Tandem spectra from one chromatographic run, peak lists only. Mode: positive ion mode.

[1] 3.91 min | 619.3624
229.1535	100
455.2596	100
244.1306	92
344.1832	83
217.1156	74
230.1179	70
227.0999	60
583.3257	52
540.0114	52
558.0070	52
173.1315	49
213.1593	45
358.2093	45
245.1227	44

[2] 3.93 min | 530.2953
229.1531	100
530.2996	36
230.1531	18
183.1494	17
318.1018	14
155.0845	12
231.1618	11
326.2015	11
245.1136	11
127.0864	11
169.1380	11
249.1075	11
528.3579	10
164.0709	10

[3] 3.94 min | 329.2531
329.2495	100
175.1180	25
158.1037	23
269.2393	19
271.2152	13
112.0718	13
143.0621	11
245.1317	10
245.1095	10
285.1261	10
116.0670	9
251.2386	9
312.2362	8
270.2063	8

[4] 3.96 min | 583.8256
344.1786	100
213.1585	36
241.1518	36
227.0997	34
229.1152	25
360.1922	25
229.1553	25
345.1859	19
455.2713	15
342.1780	14
245.1111	13
230.0995	12
199.0974	11
114.0928	11

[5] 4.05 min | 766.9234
245.1135	100
344.1786	66
326.1991	42
230.1136	36
509.2818	33
229.1151	33
455.2658	32
607.3384	31
343.1964	30
427.2646	29
278.1473	29
583.3369	26
508.2730	25
292.1265	25

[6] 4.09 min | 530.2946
229.1559	100
530.2953	63
155.0822	26
302.1370	20
230.1609	15
248.1192	15
409.2578	14
478.2684	14
194.1555	13
301.1145	13
300.1612	13
116.0698	12
116.0479	12
255.1578	12

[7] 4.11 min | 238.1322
163.0742	100
238.1336	78
117.0923	26
105.0337	16
211.1038	8
176.0795	7
121.0801	7
194.1139	7
210.0920	6
225.0455	6
163.0227	6
195.1112	6
123.0420	5
164.0768	5

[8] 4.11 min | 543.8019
116.0708	100
229.1531	30
230.1549	14
183.1530	12
245.1044	11
217.1111	7
326.1964	6
343.1729	6
233.1376	6
200.1422	6
505.2557	5
262.1303	5
255.1188	5
506.2733	5

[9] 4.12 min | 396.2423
229.1513	100
212.1213	73
353.2113	31
229.1124	27
354.1934	25
185.1088	23
299.1592	17
160.1112	17
241.1151	17
263.1010	16
281.0995	16
254.1334	15
245.1347	15
325.2033	15

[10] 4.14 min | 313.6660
116.0710	100
273.1328	85
301.1287	69
274.1327	26
206.0550	23
178.0581	18
160.0509	11
183.1494	9
302.1311	9
211.1483	7
117.0710	5
188.0429	5
301.0403	4
200.1680	4

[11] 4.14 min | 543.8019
116.0707	100
229.1564	47
211.1440	16
215.1348	13
207.1089	13
233.1422	11
213.0925	11
245.1024	11
223.1519	11
284.1344	10
245.1309	10
312.1758	10
439.3026	10
262.1042	9

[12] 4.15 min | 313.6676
273.1326	100
116.0707	58
301.1251	33
206.0569	25
274.1387	15
302.1320	12
277.2118	12
178.0590	12
200.1615	11
295.2247	9
211.1413	8
188.0478	7
205.0729	6
275.1541	5

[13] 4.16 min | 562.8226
229.1500	100
118.0872	67
227.1021	54
345.1799	53
199.1380	52
229.1244	48
344.1772	46
245.1121	45
244.1226	35
230.1144	30
120.0813	28
199.1004	25
342.1330	25
361.1887	25

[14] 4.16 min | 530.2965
229.1528	100
530.2912	47
302.1489	43
230.1542	30
116.0733	26
283.1057	20
301.1452	19
223.0351	17
233.1655	16
246.1200	16
252.0683	16
409.1385	16
380.1597	15
323.1512	15

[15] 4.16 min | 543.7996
229.1529	100
207.1137	92
116.0669	60
166.0846	22
187.0784	21
245.1076	18
201.1188	18
136.0721	18
189.1251	17
184.1514	16
432.9265	16
171.9782	16
233.1393	16
329.1422	16

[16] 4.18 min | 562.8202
229.1499	100
344.1589	57
118.0863	48
171.1507	41
455.2758	34
227.0883	30
217.1304	29
230.1720	27
247.1255	25
166.0558	25
199.1473	25
245.1102	21
86.0941	21
463.7513	20

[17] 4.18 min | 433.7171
306.2203	100
180.1027	24
355.1440	20
173.0941	17
247.1173	16
373.1594	14
223.1448	13
229.1566	13
279.1279	13
332.1156	13
182.0947	12
218.1293	11
251.1482	11
398.1278	11

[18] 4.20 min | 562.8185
344.1804	100
229.1519	98
118.0826	60
342.1821	52
199.1436	48
116.0716	41
227.0958	38
246.1298	35
245.1278	35
323.1923	34
261.1631	32
455.2434	29
260.1217	28
187.1067	27

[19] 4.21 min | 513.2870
245.1100	100
465.3121	40
183.1552	40
167.1308	34
83.0887	30
199.1454	30
308.2123	29
354.2086	29
130.0471	27
342.1760	27
455.2471	27
374.1718	26
103.0537	25
158.0702	24

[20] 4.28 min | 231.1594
212.1060	100
190.9646	34
191.0127	28
213.1058	25
86.0912	21
157.0795	20
212.0690	20

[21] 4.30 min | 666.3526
245.1135	100
116.0755	47
666.3500	46
251.1747	41
244.1273	35
187.1087	33
326.2097	32
229.1525	30
341.1589	28
246.1218	27
360.1964	27
106.0557	26
118.0909	25
640.2776	24

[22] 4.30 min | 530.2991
229.1515	100
530.3016	68
230.1547	25
207.1160	22
235.0556	22
267.1289	22
286.1631	21
485.7470	19
274.1534	18
308.1508	18
237.1829	18
132.0944	17
227.1127	17
339.1644	16

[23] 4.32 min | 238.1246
238.1255	100
173.0958	16
163.0721	12
201.1008	10

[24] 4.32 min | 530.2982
229.1540	100
360.1853	40
229.1148	24
282.0998	24
184.0557	23
528.2296	23
298.1899	22
104.0522	21
227.1087	20
215.1393	19
261.1569	18
366.2048	18
224.1743	17
399.2131	17

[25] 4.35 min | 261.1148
209.0924	100
136.0760	69
219.0965	69
107.0411	68
221.0085	44
181.1585	42

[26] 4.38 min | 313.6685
273.1394	100
116.0712	94
295.2203	24
278.2256	18
200.1676	16
230.1345	16
186.0934	15
245.0584	15
117.0717	14
287.1395	14
206.0675	13
274.1218	12
86.0993	12
183.1428	11

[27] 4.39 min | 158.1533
158.1532	100
102.0934	36

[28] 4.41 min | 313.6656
116.0726	100
301.1245	31
206.0537	25
229.1598	20
279.2061	19
230.1161	17
274.1425	14
117.0789	13
260.1380	12
151.0800	12
272.9426	12
277.2252	11
183.1485	10
295.2316	10

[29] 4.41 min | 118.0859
118.0888	100
118.1135	23
118.0514	10

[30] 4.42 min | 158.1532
158.1516	100
106.9921	22
130.0652	21
102.0836	13
114.0906	5

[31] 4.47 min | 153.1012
153.0986	100
135.0339	14
135.0942	9

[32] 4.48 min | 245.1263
245.1230	100
101.0935	29
124.0735	29
227.1686	29
228.1269	25
198.1390	22
184.1754	20
209.1502	19
229.1121	5

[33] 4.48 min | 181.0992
163.1527	100
139.0786	87
153.1370	19

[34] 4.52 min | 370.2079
229.1540	100
273.1348	93
301.1265	80
230.1561	28
178.0690	15
302.1291	14
188.0421	14
206.0530	12
231.1552	12
211.1213	12
274.1339	11
267.0595	11
187.0586	10
255.1249	10

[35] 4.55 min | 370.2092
229.1538	100
273.1311	97
301.1232	44
206.0563	29
178.0612	18
160.0485	18
274.1290	15
230.1603	15
302.1231	15
188.0407	12
132.0937	10
183.1514	9
96.0680	7
273.0824	7

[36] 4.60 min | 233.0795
233.0771	100
217.1120	13
177.0929	13

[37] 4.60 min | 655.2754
655.2754	100
169.1339	49
596.2715	41
244.1199	37
652.3954	32
538.2881	28
227.1057	24
245.1276	23
357.0823	22
282.9109	21
432.1461	20
297.0848	20
229.1597	19
283.1765	19

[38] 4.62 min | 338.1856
338.1847	100
247.1377	38
233.1028	28
310.1730	23
137.1116	23
143.0951	21
168.0535	20
293.1828	19
309.1447	18
220.1070	18
121.0837	17
218.1024	17
244.1111	17
169.0497	17

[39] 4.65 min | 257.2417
197.1205	100
199.1693	36
198.1192	34
86.0996	33
217.0250	32
179.0541	30
207.0469	29
183.1521	20
223.0674	17

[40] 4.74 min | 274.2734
257.1945	100
215.0804	82

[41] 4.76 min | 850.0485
808.0008	100
807.9688	74
850.0545	41
675.9792	25
809.0146	22
451.9492	15
299.9282	13
807.8630	11
368.9742	11
175.9893	10
226.1438	10
326.2215	9
721.1762	8
254.0741	8

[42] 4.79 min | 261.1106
154.0686	100
259.2514	83
175.1044	79
243.2011	78
243.1169	76
258.0158	72
225.1786	41

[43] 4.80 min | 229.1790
165.1587	100
181.0971	77
217.0591	52
109.0991	52
107.0867	43
175.1598	37
150.0053	37
166.1524	33
187.0432	31
184.1709	30
214.1115	30
213.2401	29
211.1105	28
95.0684	28

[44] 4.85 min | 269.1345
269.1323	100
211.1461	10
250.1196	7
107.0606	6
211.0716	5
261.1050	5
208.9956	4
205.1673	3

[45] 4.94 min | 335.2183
335.2213	100
273.1196	16
122.0625	14
333.2104	13
255.1732	11
217.1043	10
191.0127	10
202.1080	10
333.3198	9
284.0620	8
254.2189	8
332.2271	7
319.2943	7
154.9415	7

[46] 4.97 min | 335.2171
182.0809	100
136.0794	16
290.1587	12
165.0502	11
119.0513	10
237.0968	10
74.9994	9
155.1483	9
169.1159	9
201.1173	9
183.0774	8
244.0980	8
291.1955	8
195.1343	6

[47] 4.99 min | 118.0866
118.0879	100
118.0470	15

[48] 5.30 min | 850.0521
808.0032	100
850.0522	44
808.9924	40
675.9875	24
543.9619	16
437.1976	13
248.9270	9
432.9289	9
459.2010	9
230.9193	8
563.9874	8
175.9511	8
228.9114	8
359.9431	8

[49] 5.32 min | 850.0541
808.0089	100
850.0424	41
808.9989	21
807.8909	13
431.9406	12
543.9676	11
655.9475	11
359.9533	11
808.8772	10
195.0353	10
675.9640	10
272.8551	9
235.9160	9
471.9593	8

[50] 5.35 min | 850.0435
807.9996	100
808.9906	28
675.9872	18
655.9709	11
236.9610	10
359.9369	9
462.0237	8
471.9579	8
808.7801	7
810.0488	7
451.9181	7
248.9117	7
238.9609	6
482.0169	6

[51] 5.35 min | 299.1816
299.1818	100
209.1443	12
237.0452	9
253.1719	9
279.2399	9
257.2472	8
156.0287	7

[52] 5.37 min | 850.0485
808.0082	100
850.0418	24
808.9749	20
675.9748	18
809.0139	17
245.9345	15
523.9391	12
807.8854	9
237.0726	7
599.8627	7
579.9849	6
395.2355	6
635.9230	6
399.9605	6

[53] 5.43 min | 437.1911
437.1914	100
219.0846	32
306.1505	20
350.2291	20
387.1394	19
181.1105	18
367.0326	17
246.9626	16
370.2043	15
242.9347	15
203.1063	14
304.1235	14
189.1329	13
420.8886	13

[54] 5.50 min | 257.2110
193.1949	100
211.0846	63
197.1153	55
204.1765	52
199.1006	50
235.0507	47
169.1200	41
221.1284	41
239.1839	39
220.1882	37
216.7496	22

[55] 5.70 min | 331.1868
331.1910	100
297.0781	29
238.2327	27
329.1982	27
113.0264	25
329.1577	18
298.9765	15
199.1397	15
309.8887	13
286.2029	12
329.2399	5

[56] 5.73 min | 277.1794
221.1098	100
165.0540	56
222.1069	17
145.0604	16
275.2558	15
80.9489	15
237.0355	14
193.1152	13
191.0805	13
193.1018	11
221.0281	11
254.0455	11
203.0918	11
219.1033	10

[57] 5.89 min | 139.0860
139.0893	100
109.0769	19
121.0800	13

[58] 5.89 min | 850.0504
807.9993	100
850.0418	54
809.0101	19
563.9341	15
810.0018	12
228.9199	12
675.9693	11
319.9430	10
359.9164	9
807.8630	9
451.9515	8
339.9430	8
175.9938	8
655.9813	8

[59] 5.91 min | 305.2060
305.2106	100
278.2331	13
185.0197	12
276.2063	11
173.0898	10
261.1319	9
289.0339	7
303.2148	6
301.1864	3

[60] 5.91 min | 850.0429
807.9903	100
850.0454	38
675.9827	36
543.9430	27
809.0146	25
247.9327	17
500.9930	17
414.8698	16
126.1020	16
311.1486	15
236.9540	15
411.9503	15
460.9929	15
336.2195	13

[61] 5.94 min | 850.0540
808.0093	100
850.0433	27
809.0176	15
675.9871	12
254.9760	10
543.9576	9
807.8779	9
272.7751	9
416.2322	8
351.1709	8
375.0689	8
154.9755	7
564.9611	7
460.9980	7

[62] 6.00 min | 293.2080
275.1441	100
270.0634	95
256.0240	86
221.1102	70
255.1973	32

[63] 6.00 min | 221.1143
221.1135	100
179.1013	17
193.1239	8

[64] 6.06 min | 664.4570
133.0800	100
253.0041	56
209.1005	55
326.1750	50
417.9350	40
485.7817	38
87.0427	36
301.1718	36
321.2426	35
396.2899	35
650.0667	34
568.3655	33
278.1935	31
242.2964	31

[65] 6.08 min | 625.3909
625.3885	100
622.0364	50
623.0417	33
271.9130	23
268.9728	22
86.0980	21
257.0096	19
622.4583	18
183.9469	17
331.9532	16
477.9894	15
531.9665	14
278.2138	13
455.9738	13

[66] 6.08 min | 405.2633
405.2628	100
330.2086	9
281.0848	5
118.0904	5
229.1582	5
363.0031	4
376.2158	3
345.9720	3

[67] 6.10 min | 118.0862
118.0880	100

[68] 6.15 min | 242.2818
242.2789	100
144.0983	15
223.0410	12
82.9421	11
201.1059	8
142.9429	7
225.2137	6

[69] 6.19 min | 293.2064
293.2046	100
277.2140	16
291.0894	11
233.0798	11

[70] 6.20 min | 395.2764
395.2708	100
329.1061	18
327.1844	17
345.1756	14
311.0050	13
313.1871	10
345.2043	9
369.0857	9
373.0344	8
393.2945	8

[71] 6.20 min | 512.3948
512.4009	100
312.2884	62
99.0470	21
255.2276	18
338.2901	18
256.2512	14
332.1372	14
414.2038	13
478.1972	12
315.1702	12
313.2962	12
211.1379	12
322.8605	11
415.2032	11

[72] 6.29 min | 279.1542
149.0207	100
137.0964	19
219.1131	18
82.0169	17
151.0968	12
223.0713	12
257.1370	11
158.0816	11
205.0604	11
150.0241	11
205.0846	11
219.0838	10
232.9163	8
209.1526	7

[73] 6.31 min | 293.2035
293.2040	100
175.1095	13
223.0374	12
291.0927	8
281.9047	6
229.8382	6

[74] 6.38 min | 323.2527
323.2533	100
321.2369	16
133.1025	10
266.2566	8
317.1006	5
261.1247	5
265.2558	3
279.0849	2

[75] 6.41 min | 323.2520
139.0946	100
321.2422	75
265.2545	67
135.0814	64
244.8301	58
167.1402	53
233.1216	51
283.2729	46

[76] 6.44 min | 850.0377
808.0080	100
319.9280	27
563.9707	24
737.7273	19
245.9356	19
696.9453	14
228.9049	13
246.9195	13
543.9554	13
163.0619	12
507.0635	12
432.9386	11
469.9506	11
234.9650	11

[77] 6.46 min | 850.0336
808.0018	100
850.0453	67
807.8993	21
809.0071	18
431.9494	18
808.9683	17
427.9016	16
182.0740	15
807.8047	14
203.0056	14
617.3325	14
319.9312	13
292.9124	13
228.9184	12

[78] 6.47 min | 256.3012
256.2980	100
219.2123	28
184.1108	20

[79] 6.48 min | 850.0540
808.0031	100
850.0615	52
675.9724	23
460.9767	12
809.0082	12
359.9455	12
518.0914	11
808.9731	11
452.9500	10
655.9638	10
418.1263	10
283.9378	9
523.9669	9
306.8607	9

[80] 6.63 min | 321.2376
137.0994	100
174.0070	55
98.9798	50
192.1534	45
220.0779	38

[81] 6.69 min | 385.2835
247.0523	100
349.2923	97
339.2039	94
164.9402	83
383.2397	74
169.1564	70
249.1065	70
85.0995	64
301.2323	64
314.1839	50
381.0385	50
368.3262	39
367.3374	29
259.1389	24

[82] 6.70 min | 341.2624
341.2606	100
259.0368	18
275.2382	18
324.3153	10
202.0773	8
338.0493	5

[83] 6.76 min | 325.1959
325.1964	100
323.2675	16
125.0927	10
129.1022	9
279.0786	8
244.1284	8
208.0661	8
323.2359	7
269.1343	7
323.1536	6
322.8497	4
323.6518	3

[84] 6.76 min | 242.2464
242.2458	100
127.0557	27
182.0092	19

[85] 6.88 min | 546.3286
487.2954	100
375.1640	52
376.1716	29
488.3026	28
263.0349	24
319.1037	21
431.2241	13
432.2269	9
142.9431	7
489.2885	7
509.2910	7
308.1229	6
393.1862	6
319.0229	6

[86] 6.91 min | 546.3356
487.2963	100
375.1661	87
319.1057	54
488.3096	47
263.0502	21
376.1728	20
431.2411	14
432.2299	13
263.0070	13
489.2965	12
264.0487	11
431.2015	10
488.2451	9
509.2849	9

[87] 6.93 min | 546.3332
487.2945	100
375.1718	96
488.3026	47
263.0469	37
319.1118	35
164.9223	15
264.0540	13
319.0809	13
243.0770	13
253.2172	12
431.2347	11
261.9331	10
320.0925	10
338.1093	10

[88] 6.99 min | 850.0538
808.0031	100
850.0580	21
675.9717	19
232.9246	13
808.9888	12
523.9547	12
236.9563	12
807.8985	12
451.9596	11
808.9338	11
368.1851	11
361.2740	10
320.9182	10
676.9868	10

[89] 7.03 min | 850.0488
808.0056	100
809.0074	55
563.9672	19
731.3761	18
229.8970	13
676.0084	13
258.9658	12
320.9290	12
676.9753	12
321.9351	11
655.9692	11
432.9236	11
243.9262	11
677.9443	10

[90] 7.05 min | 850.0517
807.9939	100
850.0523	42
809.0279	19
299.9341	18
563.9777	18
391.9222	16
675.9077	15
675.9595	14
248.8969	13
245.9347	12
228.9208	11
583.9705	11
451.9592	11
541.9415	10

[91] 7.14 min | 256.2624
256.2594	100
97.1027	17
130.1183	16
102.0850	14
197.0966	14
164.9149	12
201.0032	12
121.0942	10
124.1222	9

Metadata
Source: Staphylococcus capitis
Mass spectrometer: maXis
Sample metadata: setting: healthy human skin isolate; extract: methanol; material: bacterial culture supernatant extract; medium: Tryptic Soy Broth
Project: Staphylococcus healthy skin isolates
